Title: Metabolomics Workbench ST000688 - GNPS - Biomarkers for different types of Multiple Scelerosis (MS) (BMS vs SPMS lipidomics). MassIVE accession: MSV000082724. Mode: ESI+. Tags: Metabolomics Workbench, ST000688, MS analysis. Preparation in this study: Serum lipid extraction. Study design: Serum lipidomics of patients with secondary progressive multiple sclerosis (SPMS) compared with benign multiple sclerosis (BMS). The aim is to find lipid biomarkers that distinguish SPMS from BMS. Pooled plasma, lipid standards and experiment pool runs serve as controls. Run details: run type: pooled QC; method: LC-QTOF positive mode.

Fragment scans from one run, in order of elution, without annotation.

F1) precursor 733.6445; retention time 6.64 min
strong (>30%): 184.073 185.076
medium (5-30%): 186.077
weak (<5%): 125.000 715.601

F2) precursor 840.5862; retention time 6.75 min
strong (>30%): 840.594
medium (5-30%): 184.073 655.556 657.524 781.510
weak (<5%): 116.144 146.980 635.537 780.517 782.581 822.656

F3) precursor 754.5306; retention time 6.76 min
strong (>30%): 184.073 613.518
medium (5-30%): 125.002 363.279 388.296 393.293 571.531 695.516 744.600
weak (<5%): 131.063 185.074 262.249 287.236 327.288 330.277 362.275 364.290 365.262 369.354 389.297 390.304 391.314 482.375 570.528 585.529 611.549 752.129

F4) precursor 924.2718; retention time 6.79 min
strong (>30%): 355.069 371.099 924.271
medium (5-30%): 281.051 341.017 429.089 445.119 889.238
weak (<5%): 73.048 184.073 207.034 221.087 223.063 266.997 285.009 297.080 299.068 359.026 415.040 503.100 503.124 519.137 593.167 651.145 782.584 873.209

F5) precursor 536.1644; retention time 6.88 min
strong (>30%): 281.051 415.037 503.108 519.139 536.166
medium (5-30%): 147.065 149.044 221.083 299.061 326.965 341.018
weak (<5%): 73.048 207.031 223.063 225.041 265.019 266.998 297.082 344.976 359.028

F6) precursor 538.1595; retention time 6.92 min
strong (>30%): 281.051 283.048 505.105 538.164
medium (5-30%): 147.066 282.052 299.061 301.060 328.964 342.021 343.013 417.036 520.508 521.135
weak (<5%): 148.066 149.044 149.064 165.086 221.083 223.065 223.078 226.045 264.267 268.991 281.159 300.062 327.970 357.067

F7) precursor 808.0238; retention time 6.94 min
strong (>30%): 625.516 749.510
medium (5-30%): 146.981 184.073 603.535
weak (<5%): 86.097 185.076 465.237 506.363 524.314 651.535 786.600 787.606 788.610 805.966 805.991 806.027

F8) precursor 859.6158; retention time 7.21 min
strong (>30%): 676.537 800.529
medium (5-30%): 184.074 675.533 799.525
weak (<5%): 654.551 808.580 834.596 856.824

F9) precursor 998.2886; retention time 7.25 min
strong (>30%): 998.291
medium (5-30%): 281.051 341.017 355.070 371.101 429.089 445.120 503.107 963.252
weak (<5%): 147.064 221.083 223.063 266.999 285.008 295.100 297.082 299.061 359.027 389.113 415.036 519.138 593.157 725.167 741.197 834.605 947.225 981.578 995.077

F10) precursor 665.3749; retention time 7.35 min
strong (>30%): 567.264 605.317 623.324 665.373
medium (5-30%): 159.079 215.143 223.049 271.207 279.111 315.139 335.177 353.185 361.091 437.130 485.287 493.193 511.199 549.249 647.614
weak (<5%): 147.077 177.090 241.063 259.072 297.118 305.032 373.154 553.246 603.343

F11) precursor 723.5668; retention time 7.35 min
strong (>30%): 580.538 582.544 723.561
medium (5-30%): 581.541
weak (<5%): 254.257 297.296 579.530 580.666

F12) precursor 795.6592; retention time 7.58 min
strong (>30%): 612.570 736.564
weak (<5%): 184.073 793.082

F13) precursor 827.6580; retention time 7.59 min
strong (>30%): 827.659
medium (5-30%): 184.073
weak (<5%): 162.956 185.076 186.076 612.571 644.502 644.597 736.560 768.503 768.588 795.629 809.681 810.586 825.037

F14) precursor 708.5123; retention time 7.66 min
strong (>30%): 551.329 607.392 663.452 708.511
medium (5-30%): 495.263 685.435
weak (<5%): 89.116 309.278 327.091 367.296 435.305 439.204 607.419 651.202 661.344 667.230

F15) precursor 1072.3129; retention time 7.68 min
strong (>30%): 1072.308
medium (5-30%): 355.069 371.101 429.089 445.119 503.107 1037.269
weak (<5%): 221.083 223.062 266.997 281.050 295.103 297.082 299.062 341.016 359.028 415.038 519.134 577.130 593.156 799.180 1021.235

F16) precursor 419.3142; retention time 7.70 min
strong (>30%): 419.311
medium (5-30%): 162.946 180.955 262.256 410.305 410.807
weak (<5%): 57.073 86.097 91.053 118.921 127.150 136.929 149.023 222.017 240.030 263.255 275.166 288.195 307.109 362.384 381.152 392.323

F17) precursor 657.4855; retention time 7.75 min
strong (>30%): 657.487
medium (5-30%): 622.424
weak (<5%): 57.087 310.044 592.371 601.519 610.383 655.353

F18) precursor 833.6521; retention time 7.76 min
strong (>30%): 833.656
medium (5-30%): 650.585 774.570
weak (<5%): 86.097 184.074 198.087 518.356 518.862 612.610 613.603 614.616 617.617 630.624 631.626 632.619 649.518 650.523 653.619 653.647 762.638 774.515 793.556 803.632 804.125 804.629 830.943 830.977

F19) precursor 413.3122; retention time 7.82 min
strong (>30%): 162.945 404.305 413.311
medium (5-30%): 240.033 240.042 264.269 294.196 301.141 404.807
weak (<5%): 81.068 86.097 104.109 118.919 136.932 180.956 184.073 222.025 236.237 250.250 265.273 301.154 398.301

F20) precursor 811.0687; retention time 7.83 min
strong (>30%): 184.073 626.587 627.588 628.591 751.582 752.584
medium (5-30%): 750.582 787.671 793.673
weak (<5%): 86.096 124.999 146.982 185.077 264.268 604.608 606.559 606.605 625.578 627.541 628.532 630.629 631.627 652.601 776.596 792.674 809.053

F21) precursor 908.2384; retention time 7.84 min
strong (>30%): 908.240
medium (5-30%): 281.050 355.070 371.100 429.089 445.120
weak (<5%): 207.033 221.085 223.063 266.999 285.011 297.083 299.060 341.018 359.031 415.037 447.095 503.111 519.141 521.118 905.286

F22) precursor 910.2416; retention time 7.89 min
strong (>30%): 910.238
medium (5-30%): 355.069 356.070 357.067 371.100 372.100 373.098 445.120 447.118
weak (<5%): 86.096 223.063 266.997 281.049 282.049 283.049 297.082 299.059 341.017 342.015 343.014 429.087 430.086 431.086 446.119 505.105 521.139 835.660 839.671

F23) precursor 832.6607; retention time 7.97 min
strong (>30%): 832.661
weak (<5%): 184.072 361.273 392.390 472.355 517.852 612.609 613.610 630.619 631.624 649.516 691.601 773.509 792.555 803.123 803.625

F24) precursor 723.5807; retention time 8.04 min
strong (>30%): 723.581
medium (5-30%): 417.311 426.317 607.390 663.455
weak (<5%): 57.071 59.062 321.210 325.201 339.291 340.295 398.188 426.823 495.261 540.473 551.334 664.465 705.604 705.627 706.478

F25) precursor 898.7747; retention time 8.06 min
strong (>30%): 839.593 898.773
medium (5-30%): 693.617 715.599
weak (<5%): 86.098 198.087 827.704 895.773

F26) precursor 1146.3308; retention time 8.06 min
strong (>30%): 1146.330
medium (5-30%): 355.070 371.102 429.089 445.120 503.106 1111.293
weak (<5%): 221.083 223.062 266.998 281.050 285.013 295.105 297.083 299.061 341.018 359.028 519.139 593.152 651.147 715.599 815.215 835.681 836.676 839.588 898.660 1095.273 1142.633

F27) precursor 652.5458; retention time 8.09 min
strong (>30%): 652.553
medium (5-30%): 263.235 268.263 297.279 355.284 379.284 407.317 547.466 575.506 616.608 616.635 617.550 634.613 634.641 643.505 643.531 650.516
weak (<5%): 60.045 283.259 286.276 311.289 435.337

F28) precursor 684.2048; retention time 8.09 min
strong (>30%): 429.088 684.203
medium (5-30%): 341.018 355.069
weak (<5%): 73.048 147.065 149.045 207.031 221.083 223.062 225.041 239.094 266.998 281.049 285.009 295.102 299.061 324.989 359.028 400.985 415.039 445.118 475.008 489.053 651.142 667.181 682.004

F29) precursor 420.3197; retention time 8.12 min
strong (>30%): 149.023 411.315 420.318
medium (5-30%): 118.919 121.028 162.947 180.954 222.019 264.264 313.003 325.039 411.813
weak (<5%): 71.085 79.057 86.096 104.106 136.930 166.058 184.071 240.030 258.044 264.278 297.008 338.967 362.379 402.307 403.150 405.308

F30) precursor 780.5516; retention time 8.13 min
strong (>30%): 264.268 780.552
medium (5-30%): 597.484 600.607 602.621 618.617 721.477
weak (<5%): 146.981 184.073 250.251 252.268 282.280 354.373 444.329 575.498 588.607

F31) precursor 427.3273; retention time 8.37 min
strong (>30%): 427.328
medium (5-30%): 162.946 264.268 418.323
weak (<5%): 57.073 67.056 83.089 104.106 118.920 139.110 180.955 180.967 184.072 185.116 198.973 203.124 222.022 240.030 265.278 295.203 314.214 344.986 367.324 383.167 388.788 406.336 418.826 424.347

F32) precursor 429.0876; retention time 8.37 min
strong (>30%): 165.089 429.089
medium (5-30%): 57.083 149.097 159.118 163.111 173.098 177.124 189.126 191.105 205.119 341.016 373.311 411.362 420.322
weak (<5%): 81.070 137.094 187.106 219.136 296.295

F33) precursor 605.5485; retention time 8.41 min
strong (>30%): 605.552
medium (5-30%): 264.268 265.271 587.599
weak (<5%): 57.073 81.072 95.087 109.101 121.100 123.119 247.242 252.268 253.271 267.271 279.113 282.279 283.283 575.594 603.594 603.660

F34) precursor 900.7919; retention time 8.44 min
strong (>30%): 841.606 900.787
medium (5-30%): 86.097 695.633 717.615
weak (<5%): 184.073 198.089 829.712

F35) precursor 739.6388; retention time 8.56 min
strong (>30%): 739.631
medium (5-30%): 59.061 282.277 369.350 722.509 727.563
weak (<5%): 201.161 370.357 556.501 680.499 727.537

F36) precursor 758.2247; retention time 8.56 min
strong (>30%): 758.221
medium (5-30%): 184.072 281.050 299.061 341.018 355.069 415.036 429.088 503.107
weak (<5%): 147.064 149.044 207.031 221.083 225.042 239.095 266.999 295.103 326.965 344.977 359.028 369.123 475.003 741.189

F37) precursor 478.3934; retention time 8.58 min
strong (>30%): 88.112 478.391
medium (5-30%): 88.077 427.835 428.332
weak (<5%): 136.935 264.263

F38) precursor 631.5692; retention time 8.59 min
strong (>30%): 262.252 263.256 613.611
medium (5-30%): 250.253 251.254 264.268 265.271 280.263 281.266 601.614 631.565
weak (<5%): 368.389 369.390

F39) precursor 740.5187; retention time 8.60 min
strong (>30%): 282.279 361.275
medium (5-30%): 283.284 369.346 503.115 658.610 681.502 723.517
weak (<5%): 165.087 203.175 359.028 557.515 593.542 599.498 722.522

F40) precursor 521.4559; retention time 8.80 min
strong (>30%): 521.456
medium (5-30%): 281.052
weak (<5%): 57.077 71.087 81.071 89.062 93.072 95.087 109.098 111.117 135.115 223.068 265.251 489.453 504.403

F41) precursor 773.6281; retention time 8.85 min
strong (>30%): 672.622 773.631
medium (5-30%): 184.072
weak (<5%): 185.071 489.350 491.370 517.389 632.602 647.549 755.392 765.035

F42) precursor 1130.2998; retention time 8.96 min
strong (>30%): 1130.295
medium (5-30%): 355.069 371.100 429.087 445.118
weak (<5%): 223.064 266.998 281.050 285.008 297.081 299.060 341.017 359.028 503.105 519.135

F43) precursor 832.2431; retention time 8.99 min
strong (>30%): 355.070 832.242
medium (5-30%): 221.083 281.051 429.088 503.107
weak (<5%): 147.065 149.044 184.071 207.031 225.042 239.095 266.998 285.008 295.102 299.061 326.967 341.018 359.028 369.122 400.985 415.036 489.055 577.127 773.506 815.212 829.555

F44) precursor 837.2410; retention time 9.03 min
strong (>30%): 654.617 778.608 837.238
medium (5-30%): 184.072 283.051 355.074 357.066 358.064
weak (<5%): 223.080 281.047 344.018 356.071 359.066 550.484 777.604 778.535

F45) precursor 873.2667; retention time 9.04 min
strong (>30%): 867.705 873.269
medium (5-30%): 59.061 184.072 575.506 578.494 589.484 617.512 786.583 786.601 799.737 855.736 856.750
weak (<5%): 185.074 313.275 576.478 579.533 591.499 599.488 611.468 613.482 786.545 786.615 814.603 832.606 838.738 856.712 856.728

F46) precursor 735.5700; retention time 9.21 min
strong (>30%): 735.568
medium (5-30%): 343.225 367.226 711.570
weak (<5%): 184.072 325.216 349.207 369.350 369.372 370.352 412.352 438.367 439.374 461.359 495.438 496.451 519.435 549.500 552.505 575.496 672.576 675.608 717.602 733.215

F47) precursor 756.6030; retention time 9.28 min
strong (>30%): 696.583 756.607
medium (5-30%): 337.241 355.251
weak (<5%): 184.072 360.352 373.261 397.293 415.304 416.307 635.536 636.537 714.599 741.601 754.155

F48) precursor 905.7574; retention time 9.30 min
strong (>30%): 429.089 905.759
medium (5-30%): 221.084 281.051 341.017 355.070
weak (<5%): 147.065 207.032 295.103 299.062 359.028 369.121 400.985 415.036 489.054 503.108 577.125 577.520 578.521 606.484 623.503 632.494 649.518 651.143 870.729 887.748 889.234 903.348

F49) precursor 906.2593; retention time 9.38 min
strong (>30%): 906.261
medium (5-30%): 355.070 429.089
weak (<5%): 184.073 207.031 221.084 266.999 281.051 285.221 295.103 299.062 311.237 341.017 359.030 415.038 503.108 577.129 577.518 578.521 603.532 604.539 623.503 624.504 649.520 650.521 651.147 888.752 889.234

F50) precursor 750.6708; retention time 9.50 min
strong (>30%): 549.487 750.665
medium (5-30%): 88.112 439.379 451.378 465.394 477.393 479.414 493.425 521.455 577.522
weak (<5%): 149.131 453.401 463.384 467.408 491.410 495.438 505.424 509.452 521.496 533.456 535.472 551.506 563.503 575.500 591.536 603.529 748.245

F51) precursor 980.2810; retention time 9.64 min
strong (>30%): 980.280
medium (5-30%): 281.050 355.069 429.089 503.107
weak (<5%): 147.064 207.031 221.083 225.041 239.093 266.997 295.102 299.061 341.017 359.028 369.121 400.984 415.035 845.662 963.254 977.109
